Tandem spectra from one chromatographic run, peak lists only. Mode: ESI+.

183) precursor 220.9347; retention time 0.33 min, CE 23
Product m/z, Rel. Int.
90.977, 100
52.486, 28
57.798, 28
199.115, 25
91.137, 25
65.706, 24
83.288, 24
70.524, 23
66.248, 23
63.624, 22
62.384, 22

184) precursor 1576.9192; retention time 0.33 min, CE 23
Product m/z, Rel. Int.
956.363, 100
463.087, 99
151.439, 92
1190.573, 92
1404.988, 91
1256.146, 90
286.044, 85
415.324, 82
178.932, 82

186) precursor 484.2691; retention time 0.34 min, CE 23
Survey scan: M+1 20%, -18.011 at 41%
Product m/z, Rel. Int.
484.274, 100
264.309, 70
139.001, 52
118.004, 51

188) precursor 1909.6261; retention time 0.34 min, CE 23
Product m/z, Rel. Int.
1663.112, 100
440.499, 99
330.855, 95
877.517, 87
778.322, 84
1669.377, 80
449.030, 73

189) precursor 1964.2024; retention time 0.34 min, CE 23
Product m/z, Rel. Int.
268.419, 100
290.207, 97
186.892, 94
1042.375, 91
180.152, 86

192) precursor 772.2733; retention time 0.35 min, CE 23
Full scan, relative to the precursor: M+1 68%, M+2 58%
Product m/z, Rel. Int.
80.948, 100
463.882, 78
353.184, 77
561.749, 71
252.021, 66

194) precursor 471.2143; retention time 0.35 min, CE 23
Product m/z, Rel. Int.
471.214, 100
54.703, 29
80.614, 25
63.608, 22

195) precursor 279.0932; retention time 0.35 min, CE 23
Product m/z, Rel. Int.
279.093, 100
109.944, 39
235.076, 33
52.894, 31
68.930, 30

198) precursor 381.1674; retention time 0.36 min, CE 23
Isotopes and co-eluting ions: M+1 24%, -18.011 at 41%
Product m/z, Rel. Int.
381.167, 100
133.108, 9
379.417, 8
370.231, 8
70.045, 8
314.751, 7
317.047, 7

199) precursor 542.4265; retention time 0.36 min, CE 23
Product m/z, Rel. Int.
253.750, 100
228.995, 97
422.897, 96
514.112, 95
511.496, 94

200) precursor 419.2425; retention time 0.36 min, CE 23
Product m/z, Rel. Int.
282.904, 100
108.909, 96
130.835, 96
108.041, 86
82.114, 81

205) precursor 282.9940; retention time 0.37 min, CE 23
Product m/z, Rel. Int.
202.089, 100
59.080, 62
127.165, 56
125.144, 53

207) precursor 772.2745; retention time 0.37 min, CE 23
Product m/z, Rel. Int.
687.103, 100
157.883, 84
88.078, 83
118.966, 82
99.979, 82
612.901, 82
120.923, 81
123.123, 81
104.873, 76

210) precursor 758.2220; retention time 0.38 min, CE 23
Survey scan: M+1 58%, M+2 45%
Product m/z, Rel. Int.
299.062, 100
429.088, 61
503.108, 51
355.070, 49
415.037, 44
359.029, 37
281.051, 33
239.095, 18
221.085, 16
167.055, 11
149.045, 11
341.018, 10
295.103, 9
80.948, 7
225.044, 7
758.227, 4
355.092, 4
83.081, 4

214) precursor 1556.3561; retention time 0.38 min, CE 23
Product m/z, Rel. Int.
1383.735, 100
1470.388, 98
1120.350, 95
200.316, 93
687.056, 90
159.736, 90
180.147, 85
337.645, 84
1061.077, 83
536.063, 77
303.176, 76
288.115, 71

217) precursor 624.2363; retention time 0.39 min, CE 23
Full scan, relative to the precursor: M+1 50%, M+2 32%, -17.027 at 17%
Product m/z, Rel. Int.
239.096, 100
369.122, 89
396.677, 85
342.083, 81
130.093, 75
155.979, 71
106.909, 69
167.096, 67

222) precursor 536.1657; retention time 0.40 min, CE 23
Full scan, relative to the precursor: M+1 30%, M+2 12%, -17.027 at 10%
Product m/z, Rel. Int.
299.062, 100
415.038, 49
281.051, 26
336.175, 22
329.932, 20
148.096, 20
254.792, 20
234.014, 19

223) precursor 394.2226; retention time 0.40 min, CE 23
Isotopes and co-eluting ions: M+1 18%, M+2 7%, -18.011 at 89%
Product m/z, Rel. Int.
135.375, 100
265.386, 88
88.438, 86
54.300, 86
71.393, 85
263.406, 85
86.295, 83
94.277, 83
58.979, 83
92.783, 81
67.188, 79
83.418, 78
53.865, 76

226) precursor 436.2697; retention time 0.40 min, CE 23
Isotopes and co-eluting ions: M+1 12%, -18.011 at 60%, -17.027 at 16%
Product m/z, Rel. Int.
68.919, 100
167.082, 98
224.017, 90
302.306, 85
92.869, 84
86.113, 84
55.954, 83
161.810, 83

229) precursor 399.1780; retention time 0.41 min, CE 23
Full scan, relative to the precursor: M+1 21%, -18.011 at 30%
Product m/z, Rel. Int.
399.178, 100
118.956, 3
247.090, 3
305.813, 3
64.061, 3
102.895, 3

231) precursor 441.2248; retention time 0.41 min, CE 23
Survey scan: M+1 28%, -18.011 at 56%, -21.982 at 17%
Product m/z, Rel. Int.
441.224, 100
199.017, 6
386.742, 5
248.185, 5
67.085, 5
52.036, 5
52.957, 4
88.978, 4
290.832, 4
190.134, 4
63.909, 4
268.145, 4

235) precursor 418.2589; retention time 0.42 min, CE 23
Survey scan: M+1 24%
Product m/z, Rel. Int.
403.075, 100
86.864, 93
60.069, 90
363.350, 85
139.029, 71

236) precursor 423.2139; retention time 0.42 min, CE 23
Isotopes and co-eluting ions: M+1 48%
Product m/z, Rel. Int.
423.214, 100
64.007, 8
242.245, 8
61.012, 7
206.826, 7
224.098, 7
156.001, 7
338.279, 7
193.980, 6

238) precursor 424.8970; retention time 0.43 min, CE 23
Product m/z, Rel. Int.
196.925, 100
354.415, 97
93.014, 96
357.147, 95
105.860, 93

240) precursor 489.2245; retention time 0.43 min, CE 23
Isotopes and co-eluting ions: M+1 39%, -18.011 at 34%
Product m/z, Rel. Int.
489.225, 100
75.100, 9
67.011, 8
280.148, 8
60.092, 8
81.037, 8

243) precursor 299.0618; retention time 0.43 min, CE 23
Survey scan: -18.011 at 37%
Product m/z, Rel. Int.
251.181, 100
225.153, 98
62.075, 78
61.914, 77

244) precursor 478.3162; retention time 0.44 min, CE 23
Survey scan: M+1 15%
Product m/z, Rel. Int.
106.112, 100
471.388, 81
62.946, 77
327.826, 76
83.874, 75
450.866, 72
316.799, 71
143.042, 67
151.063, 66

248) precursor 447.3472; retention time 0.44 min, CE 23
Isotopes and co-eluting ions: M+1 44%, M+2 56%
Product m/z, Rel. Int.
107.144, 100
80.879, 94
251.133, 93
108.027, 92
414.138, 89
372.426, 86

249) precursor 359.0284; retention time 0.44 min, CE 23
Product m/z, Rel. Int.
237.765, 100
356.702, 91
268.070, 88
74.064, 83

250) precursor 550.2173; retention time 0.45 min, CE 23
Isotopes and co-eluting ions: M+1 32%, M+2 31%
Product m/z, Rel. Int.
88.978, 100
156.003, 90
440.900, 83
428.023, 80

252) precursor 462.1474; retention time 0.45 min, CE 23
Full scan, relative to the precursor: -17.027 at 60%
Product m/z, Rel. Int.
288.739, 100
168.000, 95
299.760, 93
218.764, 92
299.060, 88
97.955, 87
147.037, 86
293.275, 84

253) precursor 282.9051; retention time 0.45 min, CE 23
Product m/z, Rel. Int.
249.838, 100
204.000, 97
181.973, 97
121.153, 95
121.103, 95

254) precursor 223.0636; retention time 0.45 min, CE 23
Product m/z, Rel. Int.
223.063, 100
99.710, 18
208.996, 18
192.773, 18
81.598, 14

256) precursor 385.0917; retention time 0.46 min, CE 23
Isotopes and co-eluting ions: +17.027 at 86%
Product m/z, Rel. Int.
385.093, 100
380.377, 16
215.957, 15
79.986, 14

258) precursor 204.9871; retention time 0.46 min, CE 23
Product m/z, Rel. Int.
204.986, 100
88.978, 19
87.100, 11
196.075, 10
109.002, 10
109.999, 10

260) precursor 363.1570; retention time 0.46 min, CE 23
Product m/z, Rel. Int.
363.157, 100
233.054, 42
253.858, 20
127.161, 20
154.013, 19
360.151, 18
56.984, 17
278.939, 17
70.067, 17
53.992, 16
138.009, 16

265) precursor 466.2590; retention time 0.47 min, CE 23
Product m/z, Rel. Int.
228.940, 100
211.934, 94
355.763, 86
412.790, 82
226.768, 78

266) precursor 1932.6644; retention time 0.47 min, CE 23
Product m/z, Rel. Int.
1032.355, 100
215.316, 97
1460.820, 97
416.650, 83
181.164, 81

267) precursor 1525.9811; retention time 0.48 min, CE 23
Product m/z, Rel. Int.
202.089, 100
1268.228, 68
1146.407, 60
274.756, 56
401.395, 53
239.941, 53
519.441, 52
273.269, 52
940.467, 51
357.240, 51
395.812, 51

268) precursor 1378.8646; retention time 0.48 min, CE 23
Product m/z, Rel. Int.
700.040, 100
949.971, 89
227.111, 85
642.391, 83
233.037, 82
152.803, 77

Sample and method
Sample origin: Homo sapiens
MS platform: Thermo Orbitrap Exploris 240
Study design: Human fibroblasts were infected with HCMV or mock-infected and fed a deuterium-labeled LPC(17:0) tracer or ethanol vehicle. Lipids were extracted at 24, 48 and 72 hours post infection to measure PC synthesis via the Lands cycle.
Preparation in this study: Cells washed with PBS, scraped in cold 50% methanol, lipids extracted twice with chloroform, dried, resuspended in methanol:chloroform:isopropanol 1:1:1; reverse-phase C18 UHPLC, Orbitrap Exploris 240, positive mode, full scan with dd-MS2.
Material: cultured fibroblast cells
Strain: HFF-hTERT fibroblasts
Treatment: mock infection
Time: 72 hours post infection
Study: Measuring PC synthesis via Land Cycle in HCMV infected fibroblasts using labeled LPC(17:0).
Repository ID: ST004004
